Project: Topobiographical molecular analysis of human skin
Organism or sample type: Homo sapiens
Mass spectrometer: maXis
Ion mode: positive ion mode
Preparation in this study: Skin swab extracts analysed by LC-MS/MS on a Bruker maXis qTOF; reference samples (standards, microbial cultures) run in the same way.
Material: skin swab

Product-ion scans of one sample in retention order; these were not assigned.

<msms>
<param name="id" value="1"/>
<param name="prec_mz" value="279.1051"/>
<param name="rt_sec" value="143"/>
<mz>259.033 277.104 267.040 264.069 126.990 252.175 102.055 189.049 245.056 251.071 149.023 195.097 228.099 119.085</mz>
<intensity>999 825 630 608 586 586 543 543 543 521 500 500 500 478</intensity>
</msms>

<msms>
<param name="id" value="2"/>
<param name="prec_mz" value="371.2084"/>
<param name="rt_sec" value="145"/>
<mz>133.084 177.111 221.140 369.130 259.069 328.206 283.174 265.164 115.144 287.065 199.060 245.060 240.160 293.085</mz>
<intensity>999 375 150 125 102 87 82 66 61 61 59 59 56 56</intensity>
</msms>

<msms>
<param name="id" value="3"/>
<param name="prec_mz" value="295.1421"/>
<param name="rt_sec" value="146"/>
<mz>189.092 147.045 145.067 277.144 190.094 103.019 278.145 146.067 235.094 121.029 133.084 191.091 191.074 134.088</mz>
<intensity>999 413 308 233 129 111 64 53 50 49 45 43 38 35</intensity>
</msms>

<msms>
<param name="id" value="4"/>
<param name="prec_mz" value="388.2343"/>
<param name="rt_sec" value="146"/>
<mz>371.224 133.083 177.110 221.134 372.227 327.201 268.074 283.171 164.086 251.041 333.105 143.072 283.047 138.030</mz>
<intensity>999 546 336 188 188 159 140 137 105 105 94 80 80 77</intensity>
</msms>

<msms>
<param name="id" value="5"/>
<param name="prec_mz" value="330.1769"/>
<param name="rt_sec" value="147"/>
<mz>277.145 189.092 149.057 295.155 145.066 190.094 278.145 147.045 103.021 177.109 105.033 191.077 235.095 146.068</mz>
<intensity>999 842 310 242 209 179 179 166 133 111 100 74 65 63</intensity>
</msms>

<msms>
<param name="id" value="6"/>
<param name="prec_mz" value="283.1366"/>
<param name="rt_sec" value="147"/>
<mz>281.133 265.138 211.094 181.156 125.094 158.992 111.078 227.072 239.015 199.094 125.124 195.098 251.082 186.116</mz>
<intensity>999 581 367 350 282 282 256 239 239 230 222 222 222 213</intensity>
</msms>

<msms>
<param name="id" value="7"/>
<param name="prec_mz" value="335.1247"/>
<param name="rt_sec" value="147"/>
<mz>150.060 149.058 317.133 106.032 231.105 242.096 256.086 265.075 149.006 149.088 333.135 179.070 183.029 191.107</mz>
<intensity>999 847 847 762 491 474 474 406 390 390 390 373 373 373</intensity>
</msms>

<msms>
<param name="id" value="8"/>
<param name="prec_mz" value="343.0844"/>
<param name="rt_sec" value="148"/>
<mz>163.073 105.031 181.047 164.074 325.085 140.043 279.170 165.078 341.156 250.080 166.058 161.095 153.089 254.133</mz>
<intensity>999 254 200 95 92 69 63 62 62 52 50 49 47 47</intensity>
</msms>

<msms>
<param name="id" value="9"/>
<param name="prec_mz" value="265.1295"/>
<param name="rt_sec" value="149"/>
<mz>193.083 189.089 175.072 217.121 145.101 251.085 159.080 187.111 129.067 119.082 111.043 211.110 189.126 219.012</mz>
<intensity>999 385 272 265 261 244 233 208 201 194 191 166 159 159</intensity>
</msms>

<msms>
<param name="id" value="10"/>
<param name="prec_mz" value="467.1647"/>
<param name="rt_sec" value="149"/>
<mz>464.675 184.069 179.083 113.109 153.023 323.141 307.116 199.105 374.151 382.127 111.042 205.031 241.144 364.113</mz>
<intensity>999 711 622 577 577 577 555 533 533 533 511 511 511 511</intensity>
</msms>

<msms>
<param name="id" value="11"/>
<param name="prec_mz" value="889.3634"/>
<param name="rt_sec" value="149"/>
<mz>265.141 445.205 193.083 266.141 283.152 284.153 401.161 446.204 343.075 247.129 393.079 467.184 147.082 188.110</mz>
<intensity>999 501 157 152 149 100 97 92 89 87 87 73 70 70</intensity>
</msms>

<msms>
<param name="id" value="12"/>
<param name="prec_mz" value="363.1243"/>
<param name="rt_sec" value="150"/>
<mz>163.071 164.078 105.031 159.067 345.118 97.066 137.066 263.027 346.082 328.135 106.038 120.072 165.053 209.088</mz>
<intensity>999 646 285 211 211 197 197 177 170 163 156 156 156 156</intensity>
</msms>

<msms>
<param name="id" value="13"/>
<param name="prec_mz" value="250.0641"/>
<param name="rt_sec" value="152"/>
<mz>193.057 107.046 184.057 99.096 228.096 191.110 235.111 98.970 248.115 176.982 124.989 220.134 125.095 130.973</mz>
<intensity>999 741 473 344 344 290 290 279 279 269 258 258 247 247</intensity>
</msms>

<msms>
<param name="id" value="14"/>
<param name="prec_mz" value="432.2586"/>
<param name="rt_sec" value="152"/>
<mz>415.250 133.084 416.255 177.111 221.136 265.160 327.201 371.224 134.088 417.256 309.189 283.170 239.146 131.070</mz>
<intensity>999 254 237 153 116 57 56 56 52 40 32 31 29 27</intensity>
</msms>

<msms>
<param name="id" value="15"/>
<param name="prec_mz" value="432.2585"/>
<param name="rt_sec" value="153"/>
<mz>415.251 133.084 177.111 416.251 371.224 221.136 417.260 429.203 377.128 233.072 104.076 283.177 309.197 239.144</mz>
<intensity>999 466 275 176 145 123 99 82 68 66 59 57 57 49</intensity>
</msms>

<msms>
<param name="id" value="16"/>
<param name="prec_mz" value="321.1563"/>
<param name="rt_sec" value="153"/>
<mz>145.066 189.091 147.045 103.019 99.025 101.040 117.034 191.073 119.014 190.096 148.047 165.057 146.067 259.153</mz>
<intensity>999 472 370 317 224 120 109 80 67 61 59 51 50 45</intensity>
</msms>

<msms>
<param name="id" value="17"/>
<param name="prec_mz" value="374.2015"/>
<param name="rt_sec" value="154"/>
<mz>321.170 145.066 233.118 189.092 147.045 322.173 103.020 191.071 323.169 234.118 101.040 277.144 146.068 99.023</mz>
<intensity>999 613 480 433 230 175 137 101 99 88 78 65 61 46</intensity>
</msms>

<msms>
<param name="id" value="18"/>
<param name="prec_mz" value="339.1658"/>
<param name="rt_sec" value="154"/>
<mz>337.103 145.066 233.118 189.092 147.045 321.177 190.095 103.020 148.047 183.064 191.069 99.025 117.036 235.128</mz>
<intensity>999 390 158 147 88 79 66 62 49 42 42 40 40 40</intensity>
</msms>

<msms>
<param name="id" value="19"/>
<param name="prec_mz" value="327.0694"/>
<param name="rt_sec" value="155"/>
<mz>175.039 147.043 325.158 123.042 205.046 217.045 149.092 177.048 285.274 119.047 309.071 161.058 226.174 195.072</mz>
<intensity>999 799 533 522 522 510 444 433 422 377 355 333 322 311</intensity>
</msms>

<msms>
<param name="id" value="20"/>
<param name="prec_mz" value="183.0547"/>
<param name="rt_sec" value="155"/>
<mz>123.042 155.068 140.046 95.046 125.020 113.965 162.057 97.968 124.046 181.084 181.044 156.072 147.035 97.026</mz>
<intensity>999 587 337 153 74 57 53 51 46 42 39 37 33 32</intensity>
</msms>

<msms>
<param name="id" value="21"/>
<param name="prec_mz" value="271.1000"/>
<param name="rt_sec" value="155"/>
<mz>195.049 149.059 166.127 247.077 269.127 237.217 91.051 121.061 185.057 99.043 110.952 175.062 189.085 230.206</mz>
<intensity>999 950 707 658 634 609 585 585 585 561 561 561 561 561</intensity>
</msms>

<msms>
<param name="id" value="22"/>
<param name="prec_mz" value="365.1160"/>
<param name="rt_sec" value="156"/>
<mz>234.119 235.127 150.060 243.093 363.199 130.030 185.160 313.092 313.169 233.108 120.048 121.059 211.074 211.131</mz>
<intensity>999 253 235 201 178 161 161 161 144 138 132 132 132 132</intensity>
</msms>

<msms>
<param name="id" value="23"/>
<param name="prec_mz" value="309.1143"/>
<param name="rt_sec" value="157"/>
<mz>234.085 307.148 252.086 257.073 306.910 236.061 247.089 303.008 171.081 182.075 266.011 113.020 235.085 257.146</mz>
<intensity>999 839 579 539 519 500 500 500 479 479 479 459 459 459</intensity>
</msms>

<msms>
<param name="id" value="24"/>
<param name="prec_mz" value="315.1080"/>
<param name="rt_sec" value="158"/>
<mz>149.058 105.032 150.061 313.155 277.121 238.093 278.116 216.096 177.089 241.094 203.078 207.075 212.103 279.136</mz>
<intensity>999 400 276 142 136 96 94 87 85 85 70 66 66 66</intensity>
</msms>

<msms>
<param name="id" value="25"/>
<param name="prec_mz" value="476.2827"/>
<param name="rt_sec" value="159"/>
<mz>459.277 133.084 460.281 177.110 221.137 265.161 461.283 415.253 371.223 178.114 327.197 219.122 309.185 353.214</mz>
<intensity>999 220 217 184 94 61 59 56 36 32 26 25 23 22</intensity>
</msms>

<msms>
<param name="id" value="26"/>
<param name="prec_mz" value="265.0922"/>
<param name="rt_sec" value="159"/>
<mz>249.108 207.098 249.143 115.052 141.072 250.111 205.086 204.078 217.085 129.069 208.097 173.056 213.126 145.062</mz>
<intensity>999 263 220 171 157 157 140 114 111 108 108 100 83 80</intensity>
</msms>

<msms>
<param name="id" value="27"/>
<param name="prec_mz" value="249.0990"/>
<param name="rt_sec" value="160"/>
<mz>115.053 141.066 187.073 231.099 128.060 189.088 116.059 129.068 171.041 204.075 127.052 173.056 219.096 171.079</mz>
<intensity>999 734 563 483 458 429 396 392 251 233 211 211 211 200</intensity>
</msms>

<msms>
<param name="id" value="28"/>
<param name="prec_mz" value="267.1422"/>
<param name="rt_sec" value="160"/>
<mz>249.110 250.113 115.053 128.060 145.061 219.098 187.074 231.098 117.066 116.061 265.141 144.056 221.114 161.057</mz>
<intensity>999 102 76 72 56 55 48 45 44 42 42 41 39 36</intensity>
</msms>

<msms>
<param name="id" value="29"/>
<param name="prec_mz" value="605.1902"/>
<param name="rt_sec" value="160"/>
<mz>249.110 365.132 250.114 521.685 602.201 602.708 603.225 265.134 337.102 293.131 279.133 105.064 187.082 237.070</mz>
<intensity>999 605 465 386 368 359 359 333 298 281 272 228 228 228</intensity>
</msms>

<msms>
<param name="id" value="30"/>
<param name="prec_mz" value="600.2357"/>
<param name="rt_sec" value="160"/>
<mz>249.110 267.120 250.113 187.075 268.125 159.078 365.133 251.120 231.097 219.099 204.075 217.079 202.056 233.112</mz>
<intensity>999 500 148 124 121 111 98 71 64 63 58 58 53 52</intensity>
</msms>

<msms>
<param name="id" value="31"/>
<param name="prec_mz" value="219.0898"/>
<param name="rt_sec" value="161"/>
<mz>189.089 201.089 115.052 190.055 157.065 128.060 145.059 173.078 129.066 158.066 191.106 127.052 217.073 159.078</mz>
<intensity>999 944 655 568 437 404 360 328 306 300 257 235 235 213</intensity>
</msms>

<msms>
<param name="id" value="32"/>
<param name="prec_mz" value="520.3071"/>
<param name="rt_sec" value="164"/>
<mz>503.304 177.110 504.306 133.084 505.306 221.138 265.159 459.274 134.089 337.104 281.135 507.494 283.171 415.248</mz>
<intensity>999 267 260 140 94 81 60 56 55 49 47 47 47 46</intensity>
</msms>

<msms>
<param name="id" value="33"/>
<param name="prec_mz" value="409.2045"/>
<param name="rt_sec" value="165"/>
<mz>147.045 145.066 189.092 191.071 103.020 148.045 99.024 235.094 101.039 233.118 190.095 121.029 146.067 119.015</mz>
<intensity>999 474 304 282 236 128 76 59 56 49 49 48 48 42</intensity>
</msms>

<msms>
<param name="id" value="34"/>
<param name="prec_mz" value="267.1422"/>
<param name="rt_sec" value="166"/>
<mz>265.138 265.101 156.092 249.144 103.060 258.075 129.055 234.987 204.016 229.082 143.107 237.021 92.056 196.037</mz>
<intensity>999 741 370 359 337 326 314 314 269 269 258 258 247 247</intensity>
</msms>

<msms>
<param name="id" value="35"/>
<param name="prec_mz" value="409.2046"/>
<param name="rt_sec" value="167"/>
<mz>147.045 145.066 191.071 103.019 189.092 148.046 99.024 117.035 233.119 101.041 119.014 407.168 166.058 192.073</mz>
<intensity>999 375 299 212 193 175 128 75 62 54 54 47 39 38</intensity>
</msms>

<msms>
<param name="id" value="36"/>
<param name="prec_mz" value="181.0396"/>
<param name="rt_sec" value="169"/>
<mz>153.053 171.062 97.967 138.028 110.037 123.005 137.062 141.955 95.011 128.043 160.067 125.022 99.047 125.056</mz>
<intensity>999 380 368 318 257 234 223 207 156 156 156 151 134 134</intensity>
</msms>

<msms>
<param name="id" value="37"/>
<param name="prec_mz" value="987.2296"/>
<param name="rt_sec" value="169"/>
<mz>505.129 506.128 507.133 523.139 636.122 203.111 321.014 140.039 278.897 221.076 757.754 792.228 181.046 223.097</mz>
<intensity>999 215 115 110 73 68 66 63 63 60 60 60 58 58</intensity>
</msms>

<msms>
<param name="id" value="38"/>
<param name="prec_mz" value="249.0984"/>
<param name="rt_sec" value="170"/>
<mz>187.073 189.089 159.078 233.076 115.053 231.099 141.068 221.120 171.072 129.067 155.059 205.082 204.076 188.080</mz>
<intensity>999 684 599 568 461 453 438 438 392 384 384 353 346 330</intensity>
</msms>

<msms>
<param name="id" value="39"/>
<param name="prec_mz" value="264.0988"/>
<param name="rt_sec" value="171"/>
<mz>255.104 245.136 227.126 246.140 234.084 249.107 189.108 158.977 163.026 125.095 126.094 153.062 135.052 261.941</mz>
<intensity>999 549 459 441 293 284 180 176 166 162 162 144 131 126</intensity>
</msms>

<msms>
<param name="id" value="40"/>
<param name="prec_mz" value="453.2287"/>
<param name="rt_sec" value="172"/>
<mz>147.046 191.071 145.067 103.019 189.093 227.089 127.037 223.091 209.082 233.121 277.144 117.086 148.049 181.046</mz>
<intensity>999 465 444 299 253 134 125 122 119 116 113 110 110 110</intensity>
</msms>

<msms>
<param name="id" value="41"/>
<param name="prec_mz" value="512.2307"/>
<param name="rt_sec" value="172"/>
<mz>267.154 268.156 181.048 343.103 199.058 493.240 457.266 140.045 264.118 329.126 366.157 368.134 495.575 509.245</mz>
<intensity>999 318 240 121 85 85 77 75 70 67 65 65 65 65</intensity>
</msms>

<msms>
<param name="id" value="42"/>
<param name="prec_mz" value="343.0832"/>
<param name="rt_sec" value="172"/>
<mz>163.073 105.032 181.046 164.078 325.093 106.033 133.102 222.083 186.123 108.019 123.111 305.185 263.143 279.097</mz>
<intensity>999 534 402 203 114 99 76 71 69 66 66 64 61 61</intensity>
</msms>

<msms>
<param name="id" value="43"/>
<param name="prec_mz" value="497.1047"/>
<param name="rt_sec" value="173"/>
<mz>181.047 337.102 325.088 343.100 199.056 495.180 182.050 140.045 267.154 153.054 338.104 184.042 303.084 181.079</mz>
<intensity>999 377 204 194 165 141 133 112 96 69 63 61 61 59</intensity>
</msms>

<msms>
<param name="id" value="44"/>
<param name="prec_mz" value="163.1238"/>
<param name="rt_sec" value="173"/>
<mz>107.069 105.032 101.096 108.072 109.077 151.069 89.059 137.093 139.981 152.070 137.060 106.037 126.080 145.116</mz>
<intensity>999 382 281 69 69 69 66 64 64 64 61 56 56 56</intensity>
</msms>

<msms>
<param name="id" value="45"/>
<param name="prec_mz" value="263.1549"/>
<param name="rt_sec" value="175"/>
<mz>182.105 235.063 154.076 217.053 219.088 183.107 243.123 113.024 184.103 146.019 229.142 227.161 163.021 237.100</mz>
<intensity>999 157 62 60 51 47 47 43 39 37 36 34 33 33</intensity>
</msms>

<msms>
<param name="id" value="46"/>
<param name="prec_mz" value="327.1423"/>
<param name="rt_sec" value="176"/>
<mz>163.131 137.058 163.073 107.069 122.034 295.130 325.194 151.071 145.060 285.277 103.053 283.213 164.137 133.062</mz>
<intensity>999 444 356 298 240 240 170 148 141 131 112 112 109 107</intensity>
</msms>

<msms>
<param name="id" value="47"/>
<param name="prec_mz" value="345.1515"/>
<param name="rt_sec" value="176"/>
<mz>185.113 163.073 137.059 105.031 186.115 164.076 181.048 122.035 191.031 133.062 182.107 127.111 131.046 199.060</mz>
<intensity>999 190 119 84 68 43 41 31 30 28 24 24 22 20</intensity>
</msms>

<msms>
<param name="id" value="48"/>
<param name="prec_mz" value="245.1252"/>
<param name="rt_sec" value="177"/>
<mz>227.126 189.109 125.095 171.099 97.099 228.130 153.090 219.089 172.102 214.088 243.070 190.110 134.944 107.089</mz>
<intensity>999 914 854 736 243 184 168 158 135 112 112 105 95 85</intensity>
</msms>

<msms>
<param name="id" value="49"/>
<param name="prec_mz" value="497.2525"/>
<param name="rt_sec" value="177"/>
<mz>147.045 337.103 145.065 191.071 189.095 103.018 267.155 235.098 148.046 165.053 495.180 117.091 192.973 192.032</mz>
<intensity>999 505 415 354 294 263 248 206 112 100 85 82 82 79</intensity>
</msms>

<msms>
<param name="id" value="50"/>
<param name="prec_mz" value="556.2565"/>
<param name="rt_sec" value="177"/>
<mz>181.047 537.272 343.099 310.174 371.702 293.138 393.188 315.097 501.296 154.055 175.041 325.084 138.061 185.111</mz>
<intensity>999 855 597 350 340 330 330 319 319 309 278 268 257 257</intensity>
</msms>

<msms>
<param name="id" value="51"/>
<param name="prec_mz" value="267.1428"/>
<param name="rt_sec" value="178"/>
<mz>265.141 209.111 115.049 189.052 249.144 154.079 183.120 123.082 251.071 219.103 245.143 185.011 191.107 205.114</mz>
<intensity>999 500 432 391 391 365 365 351 337 324 324 311 311 311</intensity>
</msms>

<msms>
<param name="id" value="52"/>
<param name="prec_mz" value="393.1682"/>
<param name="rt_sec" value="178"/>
<mz>251.042 264.134 209.083 233.078 120.052 280.121 178.985 231.118 148.048 378.157 177.082 208.094 249.150 339.175</mz>
<intensity>999 946 894 815 788 710 683 683 657 631 604 604 604 604</intensity>
</msms>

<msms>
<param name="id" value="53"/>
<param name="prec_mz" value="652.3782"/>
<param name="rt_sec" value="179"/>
<mz>337.104 338.104 335.146 309.159 265.088 181.049 307.144 650.251 353.188 365.135 267.156 365.180 133.088 191.066</mz>
<intensity>999 198 161 155 145 135 111 111 108 104 91 91 87 87</intensity>
</msms>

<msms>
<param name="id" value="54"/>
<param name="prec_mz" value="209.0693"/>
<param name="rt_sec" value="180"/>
<mz>177.053 191.069 149.058 145.027 131.047 121.062 181.083 134.035 103.052 194.055 91.052 163.034 106.039 119.050</mz>
<intensity>999 581 290 266 197 188 137 132 123 120 116 108 96 96</intensity>
</msms>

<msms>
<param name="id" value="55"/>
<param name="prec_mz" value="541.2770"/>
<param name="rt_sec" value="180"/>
<mz>147.045 191.071 235.097 145.066 103.019 189.092 148.047 149.042 233.119 279.124 101.041 192.072 236.100 165.056</mz>
<intensity>999 367 191 187 175 137 128 85 80 70 62 50 41 40</intensity>
</msms>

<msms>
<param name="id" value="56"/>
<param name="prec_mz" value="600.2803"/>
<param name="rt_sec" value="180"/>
<mz>265.105 401.158 581.295 235.093 205.083 167.067 582.295 402.160 217.083 173.057 266.109 190.061 180.084 308.143</mz>
<intensity>999 469 452 416 390 240 225 210 199 143 134 124 113 112</intensity>
</msms>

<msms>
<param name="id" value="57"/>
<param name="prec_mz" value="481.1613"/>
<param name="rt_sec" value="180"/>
<mz>137.058 421.161 297.110 321.126 185.110 285.107 138.062 441.156 298.115 422.174 433.164 209.077 162.065 206.077</mz>
<intensity>999 326 181 181 148 141 137 122 118 115 111 104 100 100</intensity>
</msms>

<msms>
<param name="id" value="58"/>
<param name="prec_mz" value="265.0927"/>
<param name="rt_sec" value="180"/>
<mz>205.084 173.058 217.084 190.060 115.051 145.063 203.067 206.087 235.093 156.055 218.089 155.058 117.068 130.041</mz>
<intensity>999 662 450 435 381 244 190 180 122 116 116 107 103 98</intensity>
</msms>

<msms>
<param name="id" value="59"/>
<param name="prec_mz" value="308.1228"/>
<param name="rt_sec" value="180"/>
<mz>126.044 299.128 292.157 190.056 211.076 233.061 289.138 209.114 218.097 291.053 273.172 237.126 168.044 141.086</mz>
<intensity>999 905 830 754 735 735 698 679 603 603 584 565 528 509</intensity>
</msms>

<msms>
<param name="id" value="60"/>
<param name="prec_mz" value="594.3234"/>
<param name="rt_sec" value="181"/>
<mz>541.300 265.104 542.303 191.071 147.045 235.094 499.255 205.083 103.019 145.063 337.097 543.305 401.156 236.098</mz>
<intensity>999 604 425 348 301 266 219 213 187 165 142 133 131 125</intensity>
</msms>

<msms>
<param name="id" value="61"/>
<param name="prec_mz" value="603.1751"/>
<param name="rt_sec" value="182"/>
<mz>600.303 601.308 197.082 291.118 266.105 181.046 478.124 145.045 265.098 182.049 343.107 365.132 599.307 383.147</mz>
<intensity>999 470 374 361 271 264 264 245 232 226 219 219 200 193</intensity>
</msms>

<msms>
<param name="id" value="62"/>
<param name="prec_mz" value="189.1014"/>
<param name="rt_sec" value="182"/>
<mz>125.094 171.099 97.099 107.083 126.097 153.090 133.100 172.103 143.102 135.078 108.087 101.095 155.083 187.113</mz>
<intensity>999 385 254 196 105 103 100 98 93 85 78 56 45 43</intensity>
</msms>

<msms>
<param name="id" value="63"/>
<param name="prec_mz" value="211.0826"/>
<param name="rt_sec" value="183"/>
<mz>149.060 193.154 135.114 133.098 137.094 136.082 150.061 109.098 175.145 119.081 135.080 149.092 194.159 105.034</mz>
<intensity>999 870 766 534 534 474 379 370 370 362 362 327 327 319</intensity>
</msms>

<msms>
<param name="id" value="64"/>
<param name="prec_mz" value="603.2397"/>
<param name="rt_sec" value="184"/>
<mz>415.160 245.068 227.059 263.075 416.166 209.047 600.300 365.130 338.103 307.149 191.036 395.084 189.095 433.170</mz>
<intensity>999 553 325 200 196 185 185 182 136 118 103 103 100 100</intensity>
</msms>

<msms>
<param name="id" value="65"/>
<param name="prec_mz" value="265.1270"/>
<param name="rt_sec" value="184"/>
<mz>209.113 205.085 217.087 249.148 190.058 115.051 207.099 263.083 206.088 102.044 103.052 173.095 173.059 116.882</mz>
<intensity>999 962 690 572 545 536 445 445 363 336 327 318 309 300</intensity>
</msms>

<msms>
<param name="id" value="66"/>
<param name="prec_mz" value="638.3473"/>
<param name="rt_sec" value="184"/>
<mz>585.328 586.331 147.045 235.096 191.071 103.020 279.123 323.148 587.326 145.067 543.284 367.176 189.091 101.040</mz>
<intensity>999 417 373 313 241 220 150 121 118 85 81 80 60 54</intensity>
</msms>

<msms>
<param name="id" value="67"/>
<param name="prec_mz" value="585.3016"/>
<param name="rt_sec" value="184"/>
<mz>147.046 191.072 235.097 145.066 103.019 189.091 279.123 148.046 192.075 149.042 233.119 236.099 146.066 367.174</mz>
<intensity>999 493 252 205 176 166 136 133 80 78 62 62 48 43</intensity>
</msms>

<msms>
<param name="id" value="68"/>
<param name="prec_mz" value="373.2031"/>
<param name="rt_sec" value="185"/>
<mz>211.167 193.158 109.100 175.145 135.116 212.172 119.085 136.118 151.146 209.154 165.160 107.082 194.156 133.099</mz>
<intensity>999 344 238 224 206 133 97 60 56 53 52 51 51 48</intensity>
</msms>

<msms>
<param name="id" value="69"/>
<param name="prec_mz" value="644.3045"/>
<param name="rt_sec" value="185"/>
<mz>625.321 641.379 626.327 627.315 305.132 462.179 365.121 588.324 640.368 303.115 587.339 642.369 183.102 256.067</mz>
<intensity>999 404 368 213 186 182 168 159 159 150 150 141 136 132</intensity>
</msms>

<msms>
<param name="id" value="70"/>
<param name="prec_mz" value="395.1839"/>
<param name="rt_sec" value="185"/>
<mz>123.075 149.093 262.105 124.037 392.710 263.085 304.147 101.059 195.127 211.079 218.110 228.054 375.170 185.111</mz>
<intensity>999 870 870 806 806 773 773 741 741 709 709 709 709 677</intensity>
</msms>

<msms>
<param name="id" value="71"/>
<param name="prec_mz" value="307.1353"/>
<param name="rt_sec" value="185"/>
<mz>305.134 220.111 197.089 203.083 105.033 175.070 289.138 247.080 263.979 224.093 183.137 229.160 123.082 197.132</mz>
<intensity>999 244 215 215 200 200 200 192 192 185 178 178 170 170</intensity>
</msms>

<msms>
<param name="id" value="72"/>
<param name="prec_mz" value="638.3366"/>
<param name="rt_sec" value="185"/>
<mz>585.327 147.046 191.070 586.331 235.095 323.145 297.132 324.149 145.066 603.351 337.098 543.284 236.100 103.021</mz>
<intensity>999 808 381 359 272 190 163 144 131 131 120 120 117 112</intensity>
</msms>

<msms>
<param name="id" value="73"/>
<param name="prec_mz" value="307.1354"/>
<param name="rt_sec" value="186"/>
<mz>305.132 289.130 201.109 295.172 121.103 149.098 178.047 119.083 155.066 162.022 209.154 234.990 251.204 267.073</mz>
<intensity>999 568 529 529 509 490 490 470 470 470 470 470 470 470</intensity>
</msms>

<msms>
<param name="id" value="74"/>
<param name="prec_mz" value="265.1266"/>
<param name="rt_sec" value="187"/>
<mz>263.122 229.136 231.134 167.103 249.142 173.057 189.125 209.114 125.057 153.089 156.097 218.063 131.078 147.083</mz>
<intensity>999 637 604 472 461 406 384 384 329 329 318 318 296 296</intensity>
</msms>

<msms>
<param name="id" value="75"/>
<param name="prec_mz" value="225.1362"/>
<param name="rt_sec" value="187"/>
<mz>207.136 149.094 121.098 208.136 191.141 223.131 207.028 173.096 149.130 216.094 167.105 205.117 166.125 116.994</mz>
<intensity>999 200 186 160 132 120 106 103 94 92 80 77 74 72</intensity>
</msms>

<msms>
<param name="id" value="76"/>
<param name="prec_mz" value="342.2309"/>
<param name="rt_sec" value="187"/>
<mz>163.074 325.219 105.031 131.105 133.083 283.176 326.222 281.194 175.132 164.081 177.110 181.046 140.044 299.058</mz>
<intensity>999 619 460 392 297 205 202 187 169 156 150 150 123 110</intensity>
</msms>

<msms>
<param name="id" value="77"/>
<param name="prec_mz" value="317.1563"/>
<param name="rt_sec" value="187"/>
<mz>149.058 105.032 107.045 150.060 177.092 195.103 281.174 235.103 301.097 111.078 137.058 228.060 151.061 99.037</mz>
<intensity>999 480 363 195 171 139 139 124 124 103 96 92 85 82</intensity>
</msms>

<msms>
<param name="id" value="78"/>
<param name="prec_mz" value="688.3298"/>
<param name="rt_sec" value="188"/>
<mz>669.345 670.355 671.365 685.404 631.378 297.108 201.056 367.207 632.369 633.360 365.127 686.402 151.033 243.993</mz>
<intensity>999 383 333 240 178 163 155 139 136 136 128 128 124 112</intensity>
</msms>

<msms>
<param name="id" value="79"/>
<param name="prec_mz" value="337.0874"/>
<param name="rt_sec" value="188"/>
<mz>335.180 335.141 197.012 226.094 150.059 152.079 188.085 303.084 147.044 89.065 159.117 262.901 127.073 166.091</mz>
<intensity>999 317 300 225 217 217 217 217 208 200 200 200 192 192</intensity>
</msms>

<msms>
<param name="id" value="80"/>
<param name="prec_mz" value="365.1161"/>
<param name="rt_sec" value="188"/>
<mz>243.101 205.080 301.994 141.017 277.071 105.037 106.036 150.062 231.124 245.115 285.148 314.095 163.074 262.064</mz>
<intensity>999 817 787 726 726 696 696 696 696 696 696 696 666 666</intensity>
</msms>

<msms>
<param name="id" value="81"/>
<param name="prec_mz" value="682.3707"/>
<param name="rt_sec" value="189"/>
<mz>629.353 365.132 337.101 147.045 235.096 630.356 367.177 191.071 145.065 366.135 279.123 101.038 631.354 338.104</mz>
<intensity>999 762 577 510 302 279 212 204 195 187 157 134 118 111</intensity>
</msms>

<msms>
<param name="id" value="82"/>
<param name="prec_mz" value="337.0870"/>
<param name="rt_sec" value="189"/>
<mz>335.180 191.103 301.158 257.142 294.131 258.085 149.132 197.121 288.116 161.095 227.124 284.165 317.161 117.091</mz>
<intensity>999 336 307 287 257 247 237 237 237 228 228 228 228 218</intensity>
</msms>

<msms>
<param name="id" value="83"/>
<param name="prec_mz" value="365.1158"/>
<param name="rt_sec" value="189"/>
<mz>248.138 258.081 309.206 346.153 153.096 240.003 194.012 105.074 136.108 356.137 362.112 99.043 123.040 256.079</mz>
<intensity>999 603 482 482 465 448 431 413 413 413 413 396 396 396</intensity>
</msms>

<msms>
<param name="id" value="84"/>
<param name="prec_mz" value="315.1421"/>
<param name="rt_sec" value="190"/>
<mz>107.048 133.063 149.058 105.032 191.104 150.061 177.089 105.067 108.050 297.147 134.065 103.051 313.156 192.106</mz>
<intensity>999 907 818 149 130 121 121 113 72 62 61 60 58 38</intensity>
</msms>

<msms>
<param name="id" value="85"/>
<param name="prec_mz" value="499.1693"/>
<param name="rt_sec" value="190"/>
<mz>337.099 496.679 338.106 193.083 496.182 115.086 139.037 258.091 299.151 340.153 207.089 273.114 151.040 165.091</mz>
<intensity>999 518 508 435 379 277 277 268 268 259 240 240 222 222</intensity>
</msms>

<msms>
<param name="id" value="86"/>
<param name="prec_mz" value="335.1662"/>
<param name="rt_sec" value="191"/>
<mz>333.164 149.056 150.060 117.067 147.047 148.080 201.088 235.134 159.100 177.106 123.044 141.069 226.053 229.088</mz>
<intensity>999 947 480 376 376 350 324 324 311 311 298 298 298 298</intensity>
</msms>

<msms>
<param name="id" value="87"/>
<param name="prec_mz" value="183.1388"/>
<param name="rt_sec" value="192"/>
<mz>156.136 181.048 157.140 141.956 153.053 125.057 95.048 123.116 123.041 171.066 154.056 133.031</mz>
<intensity>999 242 171 53 52 43 33 31 29 28 26 22</intensity>
</msms>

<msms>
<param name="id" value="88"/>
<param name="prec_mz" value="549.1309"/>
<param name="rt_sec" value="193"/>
<mz>337.103 338.103 233.075 365.131 181.047 183.053 459.307 157.072 448.674 186.081 339.138 126.062 235.097 255.018</mz>
<intensity>999 274 171 111 69 66 42 39 39 38 38 36 36 36</intensity>
</msms>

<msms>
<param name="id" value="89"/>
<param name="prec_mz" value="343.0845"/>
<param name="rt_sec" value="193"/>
<mz>163.074 181.047 105.032 325.088 199.056 149.056 137.057 283.025 182.050 164.075 106.035 109.024 265.012 230.069</mz>
<intensity>999 534 458 262 126 120 119 93 86 75 70 68 66 65</intensity>
</msms>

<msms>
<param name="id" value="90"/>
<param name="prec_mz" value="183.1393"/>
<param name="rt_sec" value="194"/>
<mz>156.135 181.047 121.100 157.141 92.023 155.073 123.080 153.054 163.027 163.112 170.055 139.104 100.073 123.053</mz>
<intensity>999 300 117 85 82 82 79 76 76 73 70 66 63 63</intensity>
</msms>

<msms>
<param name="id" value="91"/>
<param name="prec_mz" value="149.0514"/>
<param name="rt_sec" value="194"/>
<mz>105.032 106.035</mz>
<intensity>999 99</intensity>
</msms>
